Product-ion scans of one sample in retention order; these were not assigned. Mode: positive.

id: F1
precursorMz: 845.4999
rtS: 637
x: [128.0520, 217.1852, 226.9448, 243.0844, 287.2180, 299.0103, 337.2012, 371.1650, 424.4896, 425.4796, 427.2857, 430.9196, 543.2886, 544.2916, 841.5766, 843.4891, 843.5766, 845.5118]
rel_int: [6, 6, 12, 6, 6, 6, 6, 6, 8, 6, 9, 6, 33, 13, 7, 7, 18, 100]

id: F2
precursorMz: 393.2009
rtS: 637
x: [149.0261, 158.9662, 158.9938, 189.0800, 205.0503, 227.2211, 267.2059, 296.9701, 323.0849, 326.0564, 327.7039, 349.1874, 362.2003, 362.7003, 370.6707, 391.0228, 391.1940, 391.2549]
rel_int: [100, 65, 60, 51, 61, 68, 68, 58, 51, 56, 51, 61, 60, 61, 61, 63, 57, 51]

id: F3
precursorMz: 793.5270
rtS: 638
x: [226.9523, 313.2701, 314.2784, 373.2800, 456.8295, 491.2586, 492.2589, 497.3066, 498.3090, 499.3114, 537.2962, 538.3048, 545.3102, 609.3954, 713.5037, 750.5760, 789.4979, 791.5209]
rel_int: [15, 35, 17, 17, 14, 21, 22, 100, 26, 19, 61, 26, 14, 14, 17, 14, 15, 22]

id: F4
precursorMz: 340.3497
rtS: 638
x: [103.0397, 133.0896, 270.9951, 271.1524, 326.1780, 338.1371, 338.3384]
rel_int: [44, 57, 100, 56, 38, 56, 49]

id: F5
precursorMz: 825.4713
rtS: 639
x: [122.0976, 226.9489, 273.0625, 308.9030, 330.1360, 362.9193, 379.1962, 468.8057, 771.4931, 789.1588, 789.5123, 790.5120, 791.5150, 794.8390, 821.5234, 822.5410, 823.5283, 823.6359]
rel_int: [10, 22, 10, 10, 11, 16, 10, 10, 13, 11, 100, 30, 15, 11, 21, 16, 12, 11]

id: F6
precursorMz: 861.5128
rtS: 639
x: [226.9510, 441.2946, 442.3012, 493.2761, 497.3087, 522.5945, 523.5989, 524.5991, 594.3226, 660.7947, 793.5377, 794.5449, 795.5072, 795.5320, 796.4963, 796.5490, 815.5268, 859.5392]
rel_int: [17, 100, 25, 9, 12, 82, 30, 9, 8, 12, 79, 53, 20, 13, 23, 11, 11, 53]

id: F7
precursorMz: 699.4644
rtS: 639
x: [158.9627, 184.8929, 226.9514, 281.9583, 311.2965, 313.2790, 362.9220, 372.1161, 430.9164, 449.8313, 498.9010, 561.4526, 564.8332, 566.8787, 681.4685, 683.5789, 697.4441, 697.4565]
rel_int: [30, 16, 100, 16, 16, 17, 41, 18, 74, 15, 28, 17, 16, 20, 19, 15, 20, 32]

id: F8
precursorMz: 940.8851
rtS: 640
x: [226.9518, 362.9261, 522.5952, 523.5989, 524.6012]
rel_int: [13, 4, 100, 50, 11]

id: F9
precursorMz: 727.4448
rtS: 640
x: [122.0999, 226.9526, 252.8716, 253.8797, 311.2611, 312.2870, 315.1556, 362.9269, 428.2752, 457.8387, 479.2458, 506.1300, 594.4395, 660.8157, 661.4808, 685.4355, 724.5607, 725.3485]
rel_int: [74, 70, 68, 68, 79, 74, 82, 71, 67, 76, 68, 83, 71, 65, 70, 82, 68, 100]

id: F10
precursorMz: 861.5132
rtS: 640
x: [249.9398, 315.1542, 316.1595, 430.9125, 441.2972, 442.2997, 443.3043, 522.5945, 523.6047, 579.3098, 739.5513, 792.5432, 793.5413, 794.5461, 795.4980, 796.5219, 858.5248, 859.5364]
rel_int: [5, 10, 5, 5, 100, 43, 8, 16, 11, 5, 5, 5, 16, 7, 11, 10, 5, 20]

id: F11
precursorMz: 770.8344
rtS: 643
x: [158.9682, 173.0766, 226.9532, 227.1290, 285.2466, 335.2471, 362.9250, 405.0085, 430.9133, 431.9105, 498.9070, 505.8677, 566.8915, 632.8616, 736.0411, 750.5787, 768.5601, 770.8427]
rel_int: [17, 10, 100, 11, 19, 9, 17, 10, 19, 9, 44, 10, 25, 9, 10, 10, 13, 13]

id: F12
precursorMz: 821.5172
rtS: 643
x: [122.1025, 161.1315, 209.1111, 226.9541, 265.9725, 403.9477, 450.2257, 451.3706, 460.5131, 517.2619, 521.3152, 571.0092, 620.8364, 717.3814, 752.4113, 789.5137, 817.5179, 819.4724]
rel_int: [32, 38, 36, 86, 35, 34, 33, 43, 36, 32, 33, 38, 36, 32, 38, 100, 33, 40]

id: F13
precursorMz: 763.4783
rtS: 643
x: [101.0243, 158.9630, 184.1234, 226.9567, 228.9558, 261.2239, 265.9628, 324.2674, 338.8744, 353.1073, 362.9406, 521.3102, 535.2919, 536.2918, 537.2995, 573.3221, 730.5486, 761.4975]
rel_int: [41, 100, 41, 91, 42, 38, 38, 41, 37, 37, 73, 41, 74, 56, 50, 49, 39, 50]

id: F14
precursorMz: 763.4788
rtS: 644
x: [123.0852, 252.8858, 284.8975, 322.8863, 385.2782, 413.1777, 426.9153, 430.9171, 441.2662, 485.3697, 505.1032, 524.4911, 556.8671, 657.5289, 704.9557, 760.5660, 761.4662, 761.8152]
rel_int: [65, 56, 55, 65, 55, 70, 55, 58, 61, 56, 82, 58, 100, 75, 61, 65, 65, 60]

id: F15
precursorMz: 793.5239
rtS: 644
x: [201.0792, 252.8953, 265.9728, 311.2654, 313.2742, 320.8648, 339.0469, 362.9246, 377.3485, 388.8557, 441.2948, 497.3073, 498.3087, 537.3080, 580.1364, 704.8237, 789.4506, 791.5244]
rel_int: [29, 35, 28, 28, 45, 36, 25, 27, 25, 25, 57, 100, 27, 28, 32, 27, 32, 56]

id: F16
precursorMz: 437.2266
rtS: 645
x: [102.1294, 133.9824, 184.8909, 216.0940, 226.9494, 252.8745, 320.8564, 351.1028, 352.4052, 355.1858, 396.9680, 434.2394, 434.2855, 435.2171, 435.3803, 435.4800]
rel_int: [48, 58, 76, 43, 37, 54, 100, 38, 44, 39, 45, 47, 81, 93, 37, 54]

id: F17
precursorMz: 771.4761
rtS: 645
x: [135.1179, 158.9644, 209.0394, 226.9524, 296.8619, 405.2208, 419.2477, 430.9095, 441.2945, 442.2950, 498.9061, 519.2888, 566.8986, 634.8747, 702.8851, 767.5312, 768.5284, 769.5269]
rel_int: [8, 24, 8, 100, 8, 9, 14, 17, 13, 10, 40, 16, 12, 21, 9, 11, 12, 76]

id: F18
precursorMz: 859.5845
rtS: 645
x: [441.2990, 442.3010]
rel_int: [100, 38]

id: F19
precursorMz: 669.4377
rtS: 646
x: [123.0786, 155.1049, 158.9645, 226.9498, 229.2189, 253.1803, 266.9732, 283.2587, 313.6824, 327.2412, 401.9404, 426.2908, 441.2513, 469.9421, 571.3000, 593.8895, 646.9245, 667.4056]
rel_int: [30, 35, 44, 48, 35, 32, 37, 56, 34, 30, 46, 30, 55, 32, 34, 31, 34, 100]

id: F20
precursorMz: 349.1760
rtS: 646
x: [188.1192, 283.7032, 306.2562, 307.1622, 308.2721, 347.1365, 347.1664]
rel_int: [42, 61, 100, 58, 57, 46, 36]

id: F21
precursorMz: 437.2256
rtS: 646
x: [184.8894, 195.1202, 215.2525, 243.9426, 253.8753, 299.2356, 303.1201, 304.9692, 320.8873, 335.2585, 371.1555, 374.2630, 375.2644, 434.2132, 434.2831, 435.1771, 435.2307, 435.2954]
rel_int: [93, 46, 45, 56, 52, 42, 57, 51, 61, 43, 69, 42, 48, 62, 88, 100, 52, 49]

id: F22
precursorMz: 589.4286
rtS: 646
x: [95.0869, 131.0889, 133.0996, 173.0777, 275.2417, 320.8659, 335.2544, 388.8679, 393.2352, 396.0098, 441.3082, 463.3016, 486.3523, 525.2861, 586.3544, 586.9086, 587.3985, 587.4659]
rel_int: [29, 25, 27, 100, 25, 28, 33, 27, 29, 26, 25, 48, 29, 28, 29, 27, 35, 49]

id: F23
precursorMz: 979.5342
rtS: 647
x: [226.9523, 265.0553, 362.9240, 430.9095, 441.2989, 522.6027, 523.5942, 631.3154, 631.3464, 749.5005, 771.4951, 772.5086, 773.5124, 838.8474, 911.5684, 912.5714, 913.5722, 933.5446]
rel_int: [10, 5, 9, 5, 9, 8, 6, 8, 13, 5, 9, 8, 9, 5, 100, 57, 29, 6]

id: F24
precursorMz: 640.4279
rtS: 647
x: [158.9673, 214.0951, 214.1621, 214.1825, 221.1421, 226.9464, 265.9700, 299.1322, 311.2941, 436.1819, 547.8295, 591.2884, 600.0535, 608.5345, 617.7721, 636.8979, 637.3863, 637.9734]
rel_int: [32, 46, 39, 32, 43, 32, 33, 33, 33, 38, 35, 36, 45, 33, 37, 32, 100, 39]

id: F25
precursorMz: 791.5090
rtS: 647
x: [151.1117, 216.9313, 226.9534, 242.0537, 313.2769, 362.9319, 441.2959, 497.3070, 498.3138, 535.2816, 629.4680, 713.5222, 731.5253, 749.5494, 772.2376, 787.5414, 788.5443, 789.5181]
rel_int: [15, 12, 19, 12, 13, 19, 27, 100, 21, 13, 12, 18, 14, 12, 16, 15, 15, 13]

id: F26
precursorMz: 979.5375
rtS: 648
x: [226.9496, 441.2985, 442.2984, 522.5997, 631.3331, 683.3602, 771.5102, 772.5076, 911.5718, 912.5729, 913.5752, 914.5772, 917.4910]
rel_int: [4, 10, 5, 6, 10, 6, 5, 4, 100, 52, 22, 9, 4]

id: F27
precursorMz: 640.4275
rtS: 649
x: [165.0105, 197.9850, 214.1652, 253.1709, 266.9636, 272.1985, 272.6994, 327.2882, 424.1494, 441.3377, 561.4137, 569.3044, 599.4644, 605.3929, 637.2878, 637.9721, 638.4745, 638.7375]
rel_int: [43, 37, 56, 36, 39, 33, 37, 33, 36, 51, 37, 55, 36, 35, 44, 100, 78, 35]

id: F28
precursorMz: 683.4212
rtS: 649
x: [135.0001, 158.9621, 181.1258, 226.9501, 232.0829, 246.1011, 343.2292, 476.3172, 532.3220, 586.1957, 613.3411, 614.3473, 641.4406, 680.5589, 680.6108, 681.3528, 681.3976, 681.5091]
rel_int: [52, 100, 53, 43, 39, 40, 42, 47, 39, 54, 71, 47, 48, 42, 40, 42, 53, 65]

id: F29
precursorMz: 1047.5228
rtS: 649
x: [294.9503, 297.0851, 336.9293, 357.1499, 362.9325, 521.3117, 571.5476, 770.8566, 905.7743, 911.5659, 912.5665, 913.5832, 914.5926, 928.1991, 1001.1123, 1003.5438, 1006.1423, 1043.6583]
rel_int: [6, 6, 6, 6, 9, 12, 6, 11, 7, 100, 54, 22, 7, 7, 6, 8, 7, 8]

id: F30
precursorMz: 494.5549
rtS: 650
x: [139.1132, 158.9630, 226.9533, 245.2303, 270.3263, 323.0358, 359.1436, 362.9240, 425.9654, 457.7842, 471.7950, 481.9907, 488.8599, 491.2930, 492.2790, 492.3282, 492.5484, 492.8007]
rel_int: [40, 74, 100, 37, 42, 42, 39, 39, 48, 36, 39, 37, 42, 90, 35, 55, 52, 36]

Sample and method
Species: Cyanobacteria
Acquired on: maXis
Preparation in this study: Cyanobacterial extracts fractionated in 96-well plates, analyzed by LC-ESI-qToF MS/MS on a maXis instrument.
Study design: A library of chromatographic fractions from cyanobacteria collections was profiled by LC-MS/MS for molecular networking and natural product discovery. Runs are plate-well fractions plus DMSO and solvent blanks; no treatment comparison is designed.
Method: LC-ESI-qToF MS/MS, maXis
Study: Cyanobacteria
